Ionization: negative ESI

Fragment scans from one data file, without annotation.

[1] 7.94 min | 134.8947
134.8669=8.34 | 134.8950=100.00 | 135.0426=3.51

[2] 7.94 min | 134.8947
134.8668=9.10 | 134.8949=100.00 | 135.0425=6.26

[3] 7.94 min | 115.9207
99.9258=4.05 | 115.9208=100.00

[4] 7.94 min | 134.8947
134.8684=2.20 | 134.8949=100.00 | 135.0428=0.84

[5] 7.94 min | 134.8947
134.8666=9.47 | 134.8948=100.00 | 135.0424=4.97

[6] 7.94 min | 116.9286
73.0295=6.96 | 99.9258=3.24 | 116.9287=100.00

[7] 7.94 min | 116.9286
73.0295=8.53 | 116.9288=100.00

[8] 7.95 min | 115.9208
99.9258=3.63 | 115.9209=100.00

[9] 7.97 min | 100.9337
99.9257=61.43 | 100.9335=100.00

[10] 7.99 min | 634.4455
634.4455=100.00

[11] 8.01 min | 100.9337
80.0016=11.26 | 89.0244=17.10 | 93.0207=4.81 | 98.9392=5.00 | 100.9337=100.00

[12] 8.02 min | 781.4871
781.4872=100.00

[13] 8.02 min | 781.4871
283.2643=10.09 | 781.4877=100.00

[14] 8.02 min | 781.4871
781.4877=100.00

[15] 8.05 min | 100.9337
99.9258=64.31 | 100.9336=100.00

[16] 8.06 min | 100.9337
99.9257=95.51 | 100.9258=67.33 | 100.9337=100.00

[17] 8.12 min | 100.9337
99.9257=75.24 | 100.9259=35.50 | 100.9337=100.00

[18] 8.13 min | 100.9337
99.9258=65.28 | 100.9259=13.93 | 100.9336=100.00

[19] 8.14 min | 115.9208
99.9258=3.79 | 115.9209=100.00

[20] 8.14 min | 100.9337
99.9258=100.00 | 100.9259=63.92 | 100.9338=64.36

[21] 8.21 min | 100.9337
99.9258=73.97 | 100.9258=16.47 | 100.9335=100.00

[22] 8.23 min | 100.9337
99.9259=16.94 | 100.9337=100.00

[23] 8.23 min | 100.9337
57.9935=6.56 | 100.9336=100.00

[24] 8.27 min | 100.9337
99.9258=100.00 | 100.9259=22.01 | 100.9338=27.69

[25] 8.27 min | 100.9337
99.9258=100.00 | 100.9259=24.68 | 100.9338=20.29

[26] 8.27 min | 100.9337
99.9259=71.53 | 100.9259=13.34 | 100.9336=100.00

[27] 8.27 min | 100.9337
57.9935=10.66 | 100.9336=100.00

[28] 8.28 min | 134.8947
99.9257=4.41 | 134.8947=100.00

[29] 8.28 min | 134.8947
99.9258=4.23 | 134.8948=100.00

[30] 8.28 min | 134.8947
66.0098=4.53 | 99.9258=5.03 | 134.8948=100.00

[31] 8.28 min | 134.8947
66.0098=5.19 | 134.8948=100.00

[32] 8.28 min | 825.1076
94.9969=31.81 | 173.0250=52.34 | 201.0198=45.29 | 329.0466=100.00

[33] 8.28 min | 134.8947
134.8680=3.52 | 134.8950=100.00 | 135.0425=1.86

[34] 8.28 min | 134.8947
134.8660=5.36 | 134.8949=100.00 | 135.0424=2.01

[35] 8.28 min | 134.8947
134.8678=4.26 | 134.8950=100.00 | 135.0427=2.19

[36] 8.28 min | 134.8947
134.8673=6.56 | 134.8950=100.00 | 135.0426=0.95

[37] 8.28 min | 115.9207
115.9209=100.00

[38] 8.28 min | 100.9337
99.9257=70.61 | 100.9258=51.27 | 100.9336=100.00

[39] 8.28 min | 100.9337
99.9257=100.00 | 100.9258=71.88 | 100.9337=89.65

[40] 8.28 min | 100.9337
99.9258=99.32 | 100.9259=79.98 | 100.9338=100.00

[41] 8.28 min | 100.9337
99.9258=10.73 | 100.9336=100.00

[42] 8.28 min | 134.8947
134.8664=11.49 | 134.8947=100.00 | 135.0423=1.93

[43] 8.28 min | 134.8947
134.8665=12.62 | 134.8950=100.00 | 135.0426=5.70

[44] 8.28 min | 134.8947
134.8662=19.32 | 134.8949=100.00 | 135.0425=5.38

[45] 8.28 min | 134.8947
134.8666=10.88 | 134.8949=100.00 | 135.0424=4.23

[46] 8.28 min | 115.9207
99.9257=3.95 | 115.9208=100.00

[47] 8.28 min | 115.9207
99.9257=3.73 | 115.9209=100.00

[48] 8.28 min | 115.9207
99.9258=3.59 | 115.9209=100.00

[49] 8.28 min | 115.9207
99.9258=3.47 | 115.9208=100.00

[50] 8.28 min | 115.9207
99.9259=24.04 | 115.9208=100.00

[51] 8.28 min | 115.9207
99.9258=26.90 | 115.9208=100.00

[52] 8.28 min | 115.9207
99.9258=28.59 | 115.9208=100.00

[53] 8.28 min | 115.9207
99.9259=24.54 | 115.9209=100.00

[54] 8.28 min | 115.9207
99.9259=26.17 | 115.9209=100.00

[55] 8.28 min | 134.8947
134.8661=28.69 | 134.8950=100.00 | 135.0425=2.48

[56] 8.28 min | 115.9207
99.9257=3.44 | 115.9208=100.00

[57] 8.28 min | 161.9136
161.9136=100.00

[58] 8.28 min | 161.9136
115.9208=100.00 | 161.9136=97.51

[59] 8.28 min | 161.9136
115.9208=100.00 | 161.9137=90.38

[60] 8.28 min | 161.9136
115.9208=100.00 | 161.9136=98.93

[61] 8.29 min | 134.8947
134.8663=12.76 | 134.8948=100.00

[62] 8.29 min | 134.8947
134.8659=33.50 | 134.8949=100.00

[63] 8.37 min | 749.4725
202.0788=11.88 | 253.2175=72.71 | 686.4770=100.00 | 687.4804=9.56

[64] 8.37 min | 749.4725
202.0788=9.67 | 253.2172=72.07 | 686.4764=100.00 | 687.4806=9.58

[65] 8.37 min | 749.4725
202.0788=11.48 | 253.2175=77.59 | 686.4770=100.00 | 687.4804=9.98

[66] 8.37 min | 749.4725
253.2171=65.72 | 686.4761=100.00

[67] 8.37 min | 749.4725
253.2173=70.07 | 686.4764=100.00

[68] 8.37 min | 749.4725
253.2173=66.65 | 686.4764=100.00

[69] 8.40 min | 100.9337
99.9259=100.00 | 100.9259=21.92 | 100.9338=16.44

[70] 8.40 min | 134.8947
66.0098=1.83 | 99.9258=4.97 | 134.8949=100.00

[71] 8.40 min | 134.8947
99.9258=4.85 | 134.8948=100.00

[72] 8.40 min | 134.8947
66.0098=4.61 | 99.9258=4.57 | 134.8948=100.00

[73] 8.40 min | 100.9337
99.9257=8.94 | 100.9336=100.00

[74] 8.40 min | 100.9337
99.9259=9.32 | 100.9337=100.00
